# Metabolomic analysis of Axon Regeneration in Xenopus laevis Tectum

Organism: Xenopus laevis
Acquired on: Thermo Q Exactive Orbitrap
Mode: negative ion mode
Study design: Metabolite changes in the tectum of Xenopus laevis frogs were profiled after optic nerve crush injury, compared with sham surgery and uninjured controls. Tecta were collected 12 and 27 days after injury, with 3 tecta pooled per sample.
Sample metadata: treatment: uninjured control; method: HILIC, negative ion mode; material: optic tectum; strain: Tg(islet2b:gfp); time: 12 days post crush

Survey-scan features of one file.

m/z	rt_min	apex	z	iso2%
258.985	1.11	9.9e3	-	-
174.864	1.11	9.5e3	-	-
209.062	1.11	9.5e3	-	-
89.023	1.11	9.3e3	-	-
594.323	1.13	9.1e4	1	7
166.832	1.13	4.9e4	-	-
226.801	1.13	4.3e4	-	-
316.739	1.13	3.7e4	-	-
195.805	1.13	3.6e4	-	-
230.766	1.13	3.2e4	-	-
87.002	1.13	2.5e4	-	-
121.003	1.13	1.9e4	-	-
247.810	1.13	1.8e4	-	-
222.830	1.13	1.6e4	-	-
197.801	1.13	1.6e4	-	-
195.803	1.13	1.4e4	-	-
636.370	1.13	1.0e4	-	-
231.818	1.13	9.6e3	-	-
236.759	1.13	9.5e3	-	-
422.230	1.15	6.5e4	1	-
232.764	1.15	3.2e4	-	-
234.762	1.15	2.8e4	-	-
121.912	1.15	9.5e3	-	-
134.865	1.16	3.3e5	-	-
226.978	1.16	1.5e5	1	-
136.861	1.16	1.2e5	-	-
309.102	1.16	4.0e4	1	-
68.994	1.16	3.7e4	-	-
423.223	1.16	1.2e4	-	-
158.846	1.18	1.5e5	-	-
186.103	1.20	4.7e4	-	-
248.960	1.20	2.5e4	-	-
182.874	1.20	1.3e4	-	-
185.845	1.20	1.2e4	-	-
421.227	1.22	3.4e5	-	-
325.184	1.22	1.8e5	-	-
205.839	1.22	1.7e5	-	-
207.836	1.22	1.7e5	-	-
311.169	1.22	9.6e4	1	-
257.819	1.22	8.4e4	-	-
255.822	1.22	7.8e4	-	-
218.817	1.22	7.1e4	-	-
209.833	1.22	5.1e4	-	-
297.153	1.22	3.9e4	1	-
199.799	1.22	3.5e4	-	-
498.280	1.22	3.4e4	1	-
259.816	1.22	3.2e4	-	-
231.931	1.22	2.9e4	-	-
199.800	1.22	2.8e4	-	-
82.953	1.22	2.4e4	-	-
183.848	1.22	2.1e4	-	-
222.811	1.22	2.0e4	-	-
179.841	1.22	1.5e4	-	-
206.789	1.22	1.4e4	-	-
245.752	1.22	1.3e4	-	-
126.880	1.22	1.3e4	-	-
203.844	1.22	1.2e4	-	-
208.786	1.22	1.2e4	-	-
204.791	1.22	1.2e4	-	-
488.075	1.22	1.1e4	-	-
512.296	1.22	1.0e4	1	-
490.072	1.22	9.8e3	-	-
148.006	1.23	1.5e5	1	6
220.814	1.23	6.2e4	-	-
241.758	1.23	6.1e4	-	-
239.760	1.23	4.7e4	-	-
243.755	1.23	4.4e4	-	-
247.810	1.23	3.9e4	-	-
208.934	1.23	3.7e4	-	-
159.844	1.23	2.7e4	-	-
333.800	1.23	2.6e4	-	-
335.797	1.23	1.9e4	-	-
210.931	1.23	1.4e4	-	-
177.844	1.23	1.4e4	-	-
337.794	1.23	1.1e4	-	-
224.803	1.25	1.4e5	-	-
249.808	1.25	1.4e4	-	-
160.837	1.25	1.2e4	-	-
198.808	1.27	2.0e5	1	62
226.801	1.27	7.6e4	-	-
197.804	1.27	7.4e4	-	-
287.747	1.27	5.8e4	-	-
289.744	1.27	5.3e4	-	-
316.739	1.27	3.0e4	-	-
228.798	1.27	2.2e4	-	-
178.815	1.27	2.0e4	-	-
126.904	1.27	1.7e4	-	-
318.737	1.27	1.4e4	-	-
182.996	1.27	1.1e4	-	-
252.778	1.27	9.4e3	-	-
291.741	1.29	2.3e4	-	-
187.860	1.32	1.6e5	-	-
189.857	1.32	1.0e5	-	-
170.870	1.32	9.0e4	-	-
157.872	1.32	4.2e4	-	-
138.859	1.32	2.7e4	-	-
162.835	1.32	1.5e4	-	-
240.855	1.32	1.0e4	-	-
82.953	1.37	2.3e4	-	-
80.974	1.41	7.8e4	-	-
